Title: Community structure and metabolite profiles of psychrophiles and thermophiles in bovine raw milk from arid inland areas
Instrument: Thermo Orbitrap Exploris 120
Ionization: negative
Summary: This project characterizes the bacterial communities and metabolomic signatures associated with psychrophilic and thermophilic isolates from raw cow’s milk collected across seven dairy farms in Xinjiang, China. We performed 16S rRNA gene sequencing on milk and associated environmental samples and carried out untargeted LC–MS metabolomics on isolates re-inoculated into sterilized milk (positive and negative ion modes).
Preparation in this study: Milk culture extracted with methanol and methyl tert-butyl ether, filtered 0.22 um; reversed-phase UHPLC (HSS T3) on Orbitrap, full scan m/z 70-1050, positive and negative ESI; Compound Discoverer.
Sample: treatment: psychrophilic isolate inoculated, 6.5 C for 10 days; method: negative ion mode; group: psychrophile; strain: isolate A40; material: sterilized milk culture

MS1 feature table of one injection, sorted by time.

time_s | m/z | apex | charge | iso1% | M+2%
420 | 112.9861 | 1.3e5 | - | - | -
420 | 446.2253 | 1.3e5 | - | - | -
420 | 897.5653 | 1.3e5 | - | - | -
420 | 449.3317 | 1.1e5 | - | - | -
420 | 827.1638 | 1.4e5 | - | - | -
420 | 807.5940 | 1.2e5 | - | - | -
420 | 692.4621 | 9.6e4 | - | - | -
420 | 482.3350 | 1.8e5 | - | - | -
420 | 409.4066 | 1.7e5 | - | - | -
420 | 983.7260 | 1.2e5 | - | - | -
420 | 359.1314 | 1.2e5 | - | - | -
421 | 962.7545 | 1.5e5 | - | - | -
421 | 719.3565 | 1.3e5 | - | - | -
421 | 470.2149 | 1.2e5 | - | - | -
421 | 900.7364 | 1.2e5 | - | - | -
421 | 569.3693 | 1.2e5 | - | - | -
421 | 990.7726 | 1.2e5 | - | - | -
421 | 622.1935 | 9.9e4 | - | - | -
422 | 887.5671 | 1.2e5 | - | - | -
422 | 576.4772 | 1.2e5 | - | - | -
422 | 411.2194 | 9.9e4 | - | - | -
422 | 650.4706 | 1.9e5 | - | - | -
422 | 311.1700 | 1.4e5 | - | - | -
422 | 483.2811 | 1.3e5 | - | - | -
422 | 611.1171 | 1.8e5 | - | - | -
422 | 462.1000 | 1.8e5 | - | - | -
422 | 433.2642 | 1.7e5 | - | - | -
422 | 517.4316 | 1.4e5 | - | - | -
422 | 902.5270 | 1.3e5 | - | - | -
422 | 705.5061 | 1.2e5 | - | - | -
423 | 888.6839 | 1.7e5 | - | - | -
423 | 649.0919 | 1.6e5 | - | - | -
423 | 514.2713 | 1.5e5 | - | - | -
423 | 487.2524 | 1.4e5 | - | - | -
423 | 757.5778 | 1.3e5 | - | - | -
423 | 213.9645 | 1.2e5 | - | - | -
423 | 726.6277 | 2.1e5 | - | - | -
423 | 627.3703 | 1.8e5 | - | - | -
423 | 779.5693 | 1.8e5 | - | - | -
423 | 662.1457 | 1.6e5 | - | - | -
423 | 325.2183 | 1.6e5 | - | - | -
423 | 641.2015 | 1.6e5 | - | - | -
423 | 689.5164 | 1.5e5 | - | - | -
423 | 928.7683 | 1.3e5 | - | - | -
423 | 716.1619 | 1.2e5 | - | - | -
423 | 311.2967 | 1.2e5 | - | - | -
423 | 744.5563 | 1.1e5 | - | - | -
423 | 747.5685 | 1.7e5 | - | - | -
424 | 700.1718 | 1.6e5 | - | - | -
424 | 524.3355 | 1.5e5 | - | - | -
424 | 579.1453 | 1.5e5 | - | - | -
424 | 759.5231 | 9.6e4 | - | - | -
424 | 606.4123 | 1.9e5 | - | - | -
424 | 576.1878 | 1.4e5 | - | - | -
424 | 846.6839 | 1.4e5 | - | - | -
424 | 519.0686 | 1.3e5 | - | - | -
424 | 884.6051 | 1.3e5 | - | - | -
424 | 256.2372 | 1.2e5 | - | - | -
424 | 693.4753 | 1.8e5 | - | - | -
424 | 813.3404 | 1.6e5 | - | - | -
424 | 600.4334 | 1.5e5 | - | - | -
424 | 897.5657 | 1.2e5 | - | - | -
424 | 447.0848 | 1.2e5 | - | - | -
424 | 160.9361 | 1.1e5 | - | - | -
424 | 652.5907 | 1.1e5 | - | - | -
424 | 622.1936 | 1.1e5 | - | - | -
425 | 954.7487 | 1.8e5 | - | - | -
425 | 464.1285 | 1.5e5 | - | - | -
425 | 887.7602 | 1.5e5 | - | - | -
425 | 632.1726 | 1.4e5 | - | - | -
425 | 715.1311 | 1.4e5 | - | - | -
425 | 819.4147 | 1.2e5 | - | - | -
425 | 885.5142 | 2.0e5 | - | - | -
425 | 311.1699 | 1.9e5 | - | - | -
425 | 715.5171 | 1.9e5 | - | - | -
425 | 702.3754 | 1.7e5 | - | - | -
425 | 509.1718 | 1.6e5 | - | - | -
425 | 713.3104 | 1.3e5 | - | - | -
425 | 405.0907 | 1.3e5 | - | - | -
425 | 661.3775 | 1.3e5 | - | - | -
425 | 588.3297 | 1.1e5 | - | - | -
425 | 781.4911 | 1.1e5 | - | - | -
426 | 771.3939 | 2.1e5 | - | - | -
426 | 692.1394 | 2.0e5 | - | - | -
426 | 587.2593 | 1.7e5 | - | - | -
426 | 703.2366 | 1.3e5 | - | - | -
426 | 705.4727 | 1.2e5 | - | - | -
426 | 511.0980 | 1.9e5 | - | - | -
426 | 699.9844 | 1.5e5 | - | - | -
426 | 764.5835 | 1.3e5 | - | - | -
426 | 657.1950 | 1.3e5 | - | - | -
426 | 694.6020 | 1.3e5 | - | - | -
426 | 207.0517 | 1.1e5 | - | - | -
426 | 586.4225 | 9.8e4 | - | - | -
426 | 524.3353 | 1.5e5 | - | - | -
426 | 817.5773 | 1.5e5 | - | - | -
426 | 909.5841 | 1.3e5 | - | - | -
426 | 901.7373 | 1.1e5 | - | - | -
426 | 517.1274 | 1.9e5 | - | - | -
426 | 483.2809 | 1.5e5 | - | - | -
426 | 614.3961 | 1.3e5 | - | - | -
426 | 734.5738 | 1.3e5 | - | - | -
426 | 100.9614 | 1.3e5 | - | - | -
426 | 459.3535 | 1.2e5 | - | - | -
427 | 931.7869 | 1.9e5 | - | - | -
427 | 707.2840 | 1.9e5 | - | - | -
427 | 649.3173 | 1.8e5 | - | - | -
427 | 569.3694 | 1.3e5 | - | - | -
427 | 727.6680 | 1.8e5 | - | - | -
427 | 483.3300 | 1.8e5 | - | - | -
427 | 368.9777 | 1.6e5 | - | - | -
427 | 958.7450 | 1.4e5 | - | - | -
427 | 983.7291 | 1.4e5 | - | - | -
427 | 641.2012 | 1.3e5 | - | - | -
427 | 314.7859 | 1.2e5 | - | - | -
427 | 853.1860 | 1.1e5 | - | - | -
427 | 904.5960 | 1.0e5 | - | - | -
428 | 801.5687 | 1.8e5 | - | - | -
428 | 677.5070 | 1.7e5 | - | - | -
428 | 743.5483 | 1.6e5 | - | - | -
428 | 791.2875 | 1.5e5 | - | - | -
428 | 795.5979 | 1.4e5 | - | - | -
428 | 646.1565 | 1.4e5 | - | - | -
428 | 724.9898 | 1.3e5 | - | - | -
428 | 493.3388 | 9.8e4 | - | - | -
428 | 954.7482 | 1.6e5 | - | - | -
428 | 875.6665 | 1.3e5 | - | - | -
428 | 213.9644 | 1.1e5 | - | - | -
428 | 932.5715 | 1.0e5 | - | - | -
428 | 686.3784 | 1.6e5 | - | - | -
428 | 845.6779 | 1.4e5 | - | - | -
428 | 424.4257 | 1.2e5 | - | - | -
428 | 125.9293 | 1.2e5 | - | - | -
428 | 520.1787 | 1.2e5 | - | - | -
428 | 467.4487 | 1.2e5 | - | - | -
428 | 994.6493 | 1.2e5 | - | - | -
429 | 356.1880 | 2.0e5 | - | - | -
429 | 808.5302 | 1.3e5 | - | - | -
429 | 962.7537 | 1.3e5 | - | - | -
429 | 944.6191 | 1.3e5 | - | - | -
429 | 685.4834 | 1.9e5 | - | - | -
429 | 422.2351 | 1.4e5 | - | - | -
429 | 458.8515 | 1.6e5 | - | - | -
429 | 296.2687 | 1.5e5 | - | - | -
429 | 715.5268 | 1.4e5 | - | - | -
429 | 686.4293 | 1.2e5 | - | - | -
429 | 381.3385 | 1.2e5 | - | - | -
429 | 951.5153 | 9.4e4 | - | - | -
430 | 687.4663 | 1.6e5 | - | - | -
430 | 571.4786 | 1.5e5 | - | - | -
430 | 473.8747 | 1.5e5 | - | - | -
430 | 391.2533 | 1.4e5 | - | - | -
430 | 632.4592 | 2.0e5 | - | - | -
430 | 529.1821 | 1.8e5 | - | - | -
430 | 798.5575 | 1.3e5 | - | - | -
430 | 736.5243 | 1.3e5 | - | - | -
430 | 930.5568 | 1.3e5 | - | - | -
430 | 585.3008 | 1.2e5 | - | - | -
430 | 405.0906 | 1.1e5 | - | - | -
430 | 627.5417 | 2.0e5 | 1 | 55 | -
430 | 100.9263 | 1.1e5 | - | - | -
430 | 694.6019 | 9.5e4 | - | - | -
431 | 716.3903 | 1.8e5 | - | - | -
431 | 327.2917 | 1.8e5 | - | - | -
431 | 117.9332 | 1.3e5 | - | - | -
431 | 789.1728 | 8.8e4 | - | - | -
431 | 527.3187 | 1.6e5 | - | - | -
431 | 112.9861 | 1.2e5 | - | - | -
431 | 622.1940 | 1.2e5 | - | - | -
431 | 382.3782 | 1.2e5 | - | - | -
431 | 451.3123 | 1.3e5 | - | - | -
431 | 888.6841 | 1.2e5 | - | - | -
431 | 742.6249 | 1.1e5 | - | - | -
431 | 854.5945 | 1.1e5 | - | - | -
431 | 327.1131 | 1.1e5 | - | - | -
431 | 664.3072 | 1.0e5 | - | - | -
431 | 760.6338 | 9.8e4 | - | - | -
432 | 256.2371 | 1.1e5 | - | - | -
432 | 662.2796 | 1.0e5 | - | - | -
432 | 866.5947 | 1.0e5 | - | - | -
432 | 160.9361 | 1.3e5 | - | - | -
432 | 311.2966 | 1.8e5 | - | - | -
432 | 493.0714 | 1.7e5 | - | - | -
432 | 374.2641 | 1.6e5 | - | - | -
432 | 974.1368 | 1.6e5 | - | - | -
432 | 101.9342 | 1.2e5 | - | - | -
433 | 642.4800 | 1.6e5 | - | - | -
433 | 753.4993 | 1.6e5 | - | - | -
433 | 689.5185 | 1.4e5 | - | - | -
433 | 447.0658 | 1.2e5 | - | - | -
433 | 575.4736 | 2.1e5 | - | - | -
433 | 627.3718 | 1.3e5 | - | - | -
433 | 161.9142 | 1.3e5 | - | - | -
433 | 795.5982 | 1.2e5 | - | - | -
433 | 644.4614 | 1.2e5 | - | - | -
433 | 966.2203 | 1.1e5 | - | - | -
433 | 837.5534 | 1.0e5 | - | - | -
433 | 649.3168 | 1.9e5 | - | - | -
433 | 398.3289 | 1.6e5 | - | - | -
433 | 549.3586 | 1.5e5 | - | - | -
